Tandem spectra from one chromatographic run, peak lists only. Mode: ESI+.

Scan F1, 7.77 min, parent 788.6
pico 86.1 intens. 3;
pico 125.0 intens. 4;
pico 184.1 intens. 100;
pico 185.1 intens. 4;
pico 186.1 intens. 2;
pico 785.7 intens. 8;
pico 786.7 intens. 4;
pico 788.6 intens. 22

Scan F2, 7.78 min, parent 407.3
pico 81.1 intens. 6;
pico 85.1 intens. 8;
pico 86.1 intens. 7;
pico 107.1 intens. 3;
pico 125.0 intens. 4;
pico 132.0 intens. 3;
pico 149.1 intens. 3;
pico 166.1 intens. 3;
pico 184.1 intens. 100;
pico 185.1 intens. 9;
pico 194.0 intens. 2;
pico 201.0 intens. 2;
pico 223.1 intens. 3;
pico 225.0 intens. 2;
pico 262.3 intens. 5;
pico 263.3 intens. 8;
pico 264.2 intens. 3;
pico 264.3 intens. 36;
pico 265.3 intens. 14;
pico 302.9 intens. 2;
pico 321.3 intens. 5;
pico 337.2 intens. 3;
pico 373.1 intens. 2;
pico 377.3 intens. 4;
pico 386.0 intens. 2;
pico 398.3 intens. 6;
pico 398.8 intens. 2;
pico 398.8 intens. 3

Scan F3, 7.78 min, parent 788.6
pico 125.0 intens. 4;
pico 184.1 intens. 100;
pico 185.1 intens. 7;
pico 785.7 intens. 10;
pico 786.6 intens. 2;
pico 786.7 intens. 6;
pico 788.6 intens. 39

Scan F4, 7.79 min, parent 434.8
pico 93.1 intens. 4;
pico 122.0 intens. 3;
pico 125.0 intens. 4;
pico 163.0 intens. 6;
pico 184.1 intens. 45;
pico 194.9 intens. 4;
pico 196.9 intens. 6;
pico 210.0 intens. 3;
pico 212.0 intens. 6;
pico 214.9 intens. 6;
pico 236.0 intens. 6;
pico 238.0 intens. 12;
pico 239.0 intens. 4;
pico 256.0 intens. 29;
pico 264.3 intens. 34;
pico 265.3 intens. 5;
pico 297.0 intens. 3;
pico 327.2 intens. 4;
pico 405.8 intens. 4;
pico 423.8 intens. 5;
pico 424.3 intens. 16;
pico 424.8 intens. 15;
pico 425.3 intens. 78;
pico 425.8 intens. 24;
pico 426.3 intens. 16;
pico 426.8 intens. 7;
pico 433.3 intens. 28;
pico 434.8 intens. 100

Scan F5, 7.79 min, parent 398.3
pico 114.0 intens. 13;
pico 116.0 intens. 74;
pico 134.0 intens. 55;
pico 184.1 intens. 28;
pico 192.0 intens. 9;
pico 212.9 intens. 12;
pico 264.3 intens. 20;
pico 269.9 intens. 9;
pico 289.9 intens. 16;
pico 326.5 intens. 8;
pico 327.0 intens. 9;
pico 331.9 intens. 8;
pico 336.0 intens. 12;
pico 347.0 intens. 25;
pico 352.0 intens. 8;
pico 356.0 intens. 9;
pico 357.0 intens. 53;
pico 357.5 intens. 17;
pico 358.0 intens. 13;
pico 359.0 intens. 8;
pico 366.0 intens. 9;
pico 367.0 intens. 100;
pico 368.0 intens. 20;
pico 368.5 intens. 8;
pico 374.0 intens. 10;
pico 377.0 intens. 92;
pico 378.0 intens. 20;
pico 398.0 intens. 8

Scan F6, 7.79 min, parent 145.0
pico 122.0 intens. 100;
pico 124.0 intens. 4;
pico 132.0 intens. 25;
pico 145.0 intens. 28

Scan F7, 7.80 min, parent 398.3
pico 116.0 intens. 100;
pico 125.0 intens. 9;
pico 132.0 intens. 10;
pico 134.0 intens. 60;
pico 184.1 intens. 52;
pico 187.9 intens. 10;
pico 246.9 intens. 13;
pico 247.9 intens. 9;
pico 264.3 intens. 10;
pico 287.9 intens. 13;
pico 290.0 intens. 9;
pico 296.0 intens. 11;
pico 316.0 intens. 11;
pico 327.0 intens. 10;
pico 335.0 intens. 10;
pico 336.0 intens. 13;
pico 337.0 intens. 15;
pico 347.0 intens. 31;
pico 357.0 intens. 85;
pico 357.5 intens. 9;
pico 366.0 intens. 13;
pico 367.0 intens. 96;
pico 367.5 intens. 9;
pico 368.0 intens. 12;
pico 376.0 intens. 9;
pico 377.0 intens. 77;
pico 377.5 intens. 22;
pico 378.0 intens. 32

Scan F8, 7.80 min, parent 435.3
pico 83.1 intens. 6;
pico 86.1 intens. 7;
pico 163.0 intens. 6;
pico 184.1 intens. 72;
pico 196.9 intens. 13;
pico 213.0 intens. 8;
pico 214.9 intens. 8;
pico 238.0 intens. 46;
pico 256.0 intens. 60;
pico 257.0 intens. 6;
pico 259.1 intens. 5;
pico 262.3 intens. 7;
pico 264.3 intens. 36;
pico 265.3 intens. 6;
pico 274.0 intens. 14;
pico 414.3 intens. 6;
pico 424.3 intens. 23;
pico 424.8 intens. 7;
pico 424.8 intens. 7;
pico 425.3 intens. 100;
pico 425.8 intens. 87;
pico 426.3 intens. 6;
pico 426.3 intens. 7;
pico 426.8 intens. 14;
pico 427.3 intens. 9;
pico 433.3 intens. 38;
pico 433.8 intens. 20;
pico 435.3 intens. 67

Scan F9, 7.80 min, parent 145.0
pico 104.0 intens. 4;
pico 122.0 intens. 100;
pico 122.1 intens. 4;
pico 132.0 intens. 30;
pico 133.0 intens. 2;
pico 145.0 intens. 30

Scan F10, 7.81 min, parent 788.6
pico 125.0 intens. 5;
pico 184.1 intens. 100;
pico 185.1 intens. 8;
pico 785.7 intens. 7;
pico 786.7 intens. 4;
pico 788.6 intens. 22

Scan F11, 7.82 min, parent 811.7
pico 125.0 intens. 4;
pico 184.1 intens. 100;
pico 185.1 intens. 3;
pico 811.7 intens. 5

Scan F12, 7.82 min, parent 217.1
pico 92.9 intens. 5;
pico 126.1 intens. 3;
pico 133.9 intens. 12;
pico 135.9 intens. 2;
pico 137.1 intens. 2;
pico 147.9 intens. 4;
pico 151.9 intens. 8;
pico 153.1 intens. 2;
pico 153.9 intens. 3;
pico 166.9 intens. 2;
pico 174.9 intens. 2;
pico 175.0 intens. 2;
pico 187.9 intens. 2;
pico 189.0 intens. 2;
pico 193.0 intens. 3;
pico 195.0 intens. 3;
pico 217.1 intens. 100

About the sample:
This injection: a blank or control run
